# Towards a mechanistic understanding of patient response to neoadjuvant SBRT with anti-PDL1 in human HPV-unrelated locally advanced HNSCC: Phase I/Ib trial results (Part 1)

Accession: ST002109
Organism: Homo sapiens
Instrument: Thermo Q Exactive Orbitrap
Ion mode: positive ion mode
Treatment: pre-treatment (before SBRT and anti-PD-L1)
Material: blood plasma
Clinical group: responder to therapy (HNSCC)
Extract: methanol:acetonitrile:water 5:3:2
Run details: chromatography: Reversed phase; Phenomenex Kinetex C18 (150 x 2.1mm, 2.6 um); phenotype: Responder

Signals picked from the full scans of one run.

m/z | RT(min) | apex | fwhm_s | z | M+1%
231.084 | 0.65 | 1.0e6 | 1 | - | -
158.118 | 0.65 | 9.6e5 | 1 | - | -
267.058 | 0.65 | 9.2e5 | 1 | - | -
336.105 | 0.65 | 9.2e5 | 1 | 1 | 20
191.017 | 0.65 | 8.7e5 | 1 | - | -
172.977 | 0.65 | 8.5e5 | 2 | - | -
248.976 | 0.65 | 8.4e5 | 1 | - | -
119.016 | 0.65 | 7.6e5 | 1 | - | -
241.154 | 0.65 | 6.7e5 | 1 | - | -
188.128 | 0.65 | 5.5e5 | 1 | - | -
119.049 | 0.65 | 5.3e5 | 1 | - | -
84.082 | 0.65 | 4.7e5 | 11 | - | -
315.126 | 0.65 | 4.7e5 | 1 | - | -
272.955 | 0.65 | 4.3e5 | 1 | - | -
189.073 | 0.65 | 3.9e5 | 2 | - | -
119.084 | 0.65 | 3.7e5 | 2 | - | -
85.029 | 0.65 | 3.6e5 | 5 | - | -
137.987 | 0.65 | 3.5e5 | 1 | - | -
189.123 | 0.65 | 3.5e5 | 1 | - | -
394.073 | 0.65 | 3.2e5 | 1 | - | -
124.039 | 0.65 | 3.2e5 | 2 | - | -
88.113 | 0.65 | 3.0e5 | 1 | - | -
132.102 | 0.66 | 6.9e7 | 2 | 1 | 7
86.097 | 0.66 | 2.4e7 | 2 | 1 | 5
135.003 | 0.66 | 4.2e6 | 1 | 1 | 3
239.064 | 0.66 | 2.2e6 | 3 | 1 | 9
173.078 | 0.66 | 2.1e6 | 2 | - | -
148.097 | 0.66 | 1.9e6 | 2 | - | -
176.066 | 0.66 | 1.5e6 | 1 | - | -
261.046 | 0.66 | 7.3e5 | 3 | - | -
132.987 | 0.66 | 5.1e5 | 2 | - | -
179.118 | 0.66 | 4.4e5 | 1 | - | -
241.104 | 0.66 | 4.3e5 | 8 | - | -
177.102 | 0.66 | 3.7e5 | 1 | - | -
172.133 | 0.66 | 1.4e7 | 2 | 1 | 10
166.086 | 0.66 | 6.9e6 | 3 | 1 | 9
217.082 | 0.66 | 4.1e6 | 5 | 1 | 9
154.123 | 0.66 | 1.2e6 | 2 | 1 | 9
82.946 | 0.66 | 1.1e6 | 4 | - | -
167.013 | 0.66 | 1.1e6 | 3 | - | -
